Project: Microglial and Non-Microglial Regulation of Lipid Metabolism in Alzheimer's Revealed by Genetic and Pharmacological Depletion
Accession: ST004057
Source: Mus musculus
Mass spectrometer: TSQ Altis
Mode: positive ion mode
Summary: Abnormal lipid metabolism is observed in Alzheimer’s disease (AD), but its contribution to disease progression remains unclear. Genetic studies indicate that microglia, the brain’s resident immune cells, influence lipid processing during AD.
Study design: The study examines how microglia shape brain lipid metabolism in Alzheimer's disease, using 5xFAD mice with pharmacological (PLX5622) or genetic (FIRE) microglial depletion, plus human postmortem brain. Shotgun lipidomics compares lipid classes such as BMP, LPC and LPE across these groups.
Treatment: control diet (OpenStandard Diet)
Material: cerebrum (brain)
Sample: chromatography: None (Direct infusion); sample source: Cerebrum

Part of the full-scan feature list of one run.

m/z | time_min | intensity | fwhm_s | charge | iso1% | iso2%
932.4 | 0.10 | 1.9e5 | 12 | - | - | -
995.6 | 0.12 | 2.2e5 | 6 | - | - | -
920.5 | 0.12 | 1.8e5 | 12 | - | - | -
973.0 | 0.12 | 1.6e5 | 13 | - | - | -
985.0 | 0.13 | 1.5e5 | 6 | - | - | -
869.3 | 0.15 | 2.2e5 | 14 | - | - | -
582.5 | 0.15 | 1.9e5 | 4 | - | - | -
928.1 | 0.15 | 1.8e5 | 13 | - | - | -
947.4 | 0.17 | 1.4e5 | 9 | - | - | -
857.9 | 0.17 | 1.3e5 | 11 | - | - | -
521.6 | 0.18 | 1.5e5 | 12 | - | - | -
968.1 | 0.20 | 1.1e5 | 8 | - | - | -
608.8 | 0.22 | 2.1e5 | 9 | - | - | -
898.9 | 0.22 | 2.0e5 | 10 | - | - | -
887.0 | 0.22 | 1.9e5 | 15 | - | - | -
895.3 | 0.27 | 2.0e5 | 15 | - | - | -
999.1 | 0.27 | 1.8e5 | 7 | - | - | -
853.9 | 0.27 | 1.6e5 | 5 | - | - | -
924.4 | 0.27 | 1.5e5 | 13 | - | - | -
704.0 | 0.28 | 2.2e5 | 11 | - | - | -
926.2 | 0.28 | 1.7e5 | 10 | - | - | -
616.1 | 0.30 | 2.1e5 | 25 | - | - | -
602.0 | 0.30 | 1.9e5 | 9 | - | - | -
581.0 | 0.30 | 1.9e5 | 8 | - | - | -
966.5 | 0.30 | 1.9e5 | 17 | - | - | -
908.9 | 0.30 | 1.9e5 | 5 | - | - | -
685.1 | 0.30 | 1.8e5 | 12 | - | - | -
720.0 | 0.30 | 1.5e5 | 10 | - | - | -
898.0 | 0.32 | 2.1e5 | 10 | - | - | -
966.0 | 0.32 | 1.6e5 | 8 | - | - | -
880.0 | 0.33 | 2.0e5 | 11 | - | - | -
947.2 | 0.33 | 1.6e5 | 7 | - | - | -
626.1 | 0.33 | 1.4e5 | 13 | - | - | -
700.0 | 0.37 | 2.1e5 | 11 | - | - | -
576.0 | 0.37 | 1.9e5 | 7 | - | - | -
540.1 | 0.37 | 1.7e5 | 9 | - | - | -
514.6 | 0.38 | 2.2e5 | 6 | - | - | -
635.2 | 0.38 | 2.1e5 | 12 | - | - | -
528.6 | 0.38 | 1.7e5 | 9 | - | - | -
918.5 | 0.40 | 2.2e5 | 18 | - | - | -
